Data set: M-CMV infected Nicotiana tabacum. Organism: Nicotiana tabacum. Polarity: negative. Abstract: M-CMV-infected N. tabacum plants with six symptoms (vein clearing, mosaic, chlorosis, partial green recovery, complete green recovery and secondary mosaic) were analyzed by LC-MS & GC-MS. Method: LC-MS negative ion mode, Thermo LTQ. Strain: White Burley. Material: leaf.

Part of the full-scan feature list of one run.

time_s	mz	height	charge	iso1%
310	833.7	7.4e3	-	-
311	849.3	1.7e4	-	-
311	381.4	9.2e3	1	33
312	321.2	5.4e4	1	20
312	111.9	5.2e4	-	-
312	263.2	2.0e4	1	25
312	635.2	1.5e4	1	22
312	325.1	6.6e3	-	-
313	413.0	2.3e4	1	25
313	293.3	2.2e4	1	30
313	775.6	1.1e4	1	40
313	193.2	9.5e3	-	-
313	455.6	6.6e3	-	-
313	295.4	2.8e4	1	19
313	633.1	2.3e4	1	28
313	277.3	9.0e3	-	-
314	319.3	2.1e4	-	-
314	820.3	1.0e4	-	-
314	593.2	9.3e3	1	42
315	621.1	1.3e5	1	30
315	222.4	1.1e4	-	-
315	596.5	9.0e3	1	42
316	199.2	1.2e5	1	13
316	699.2	1.5e4	-	-
316	845.7	1.3e4	-	-
316	323.3	6.1e3	-	-
317	385.3	1.7e4	1	30
317	307.4	1.3e4	1	26
317	593.1	9.8e3	-	-
318	277.3	8.0e4	1	16
318	834.2	1.2e4	-	-
318	663.2	1.2e4	1	33
318	249.3	1.6e4	1	24
318	265.3	1.8e5	1	14
318	297.3	6.5e4	1	19
318	321.3	3.9e4	1	16
318	299.4	3.3e4	1	14
318	359.0	2.4e4	1	24
318	329.3	8.2e3	-	-
318	932.8	6.6e3	-	-
318	902.0	6.1e3	1	50
319	635.2	3.0e5	1	28
319	291.3	8.9e3	-	-
319	551.2	8.0e3	-	-
319	634.6	3.4e4	-	-
320	238.5	9.8e3	-	-
320	213.2	5.0e6	1	12
320	846.3	4.8e4	1	58
320	741.6	9.8e3	1	34
320	429.1	6.6e3	-	-
321	834.1	1.7e4	-	-
322	677.1	2.0e4	1	49
322	372.2	1.5e4	-	-
322	309.3	8.6e3	-	-
323	311.3	1.3e5	1	20
323	373.0	5.1e4	1	25
323	235.2	1.0e4	1	22
323	642.8	8.0e3	1	36
323	657.6	6.1e3	-	-
323	395.1	5.8e3	-	-
324	321.3	9.7e3	-	-
324	254.5	3.7e6	1	14
324	253.5	8.2e5	-	-
324	252.6	1.7e5	-	-
324	509.4	9.1e4	1	35
324	505.4	2.9e4	1	51
324	507.6	2.6e4	1	43
324	859.4	1.5e4	-	-
324	300.3	6.3e3	-	-
324	353.3	6.2e3	-	-
325	913.4	1.6e4	1	59
325	251.5	1.4e4	-	-
325	352.5	6.9e3	-	-
325	351.3	6.7e3	-	-
325	227.3	1.5e5	1	15
325	860.2	5.7e4	1	62
325	485.2	1.6e4	-	-
325	845.7	1.4e4	-	-
325	277.3	8.2e4	1	19
325	397.4	9.6e3	-	-
325	398.8	8.9e3	-	-
325	221.2	7.8e3	-	-
325	412.1	5.9e3	-	-
326	325.3	1.8e5	1	20
326	386.9	5.9e4	1	22
326	386.3	1.7e4	-	-
326	774.9	9.5e3	-	-
326	409.1	8.8e3	-	-
326	656.7	7.3e3	-	-
326	441.5	6.5e3	-	-
326	670.6	5.8e3	1	56
327	669.6	8.1e3	-	-
327	293.3	1.8e4	-	-
327	618.7	9.6e3	-	-
328	485.3	1.9e4	-	-
328	244.3	1.3e4	1	19
328	242.3	2.2e4	1	25
328	157.1	1.8e4	-	-
328	775.4	1.2e4	-	-
328	262.3	7.2e3	-	-
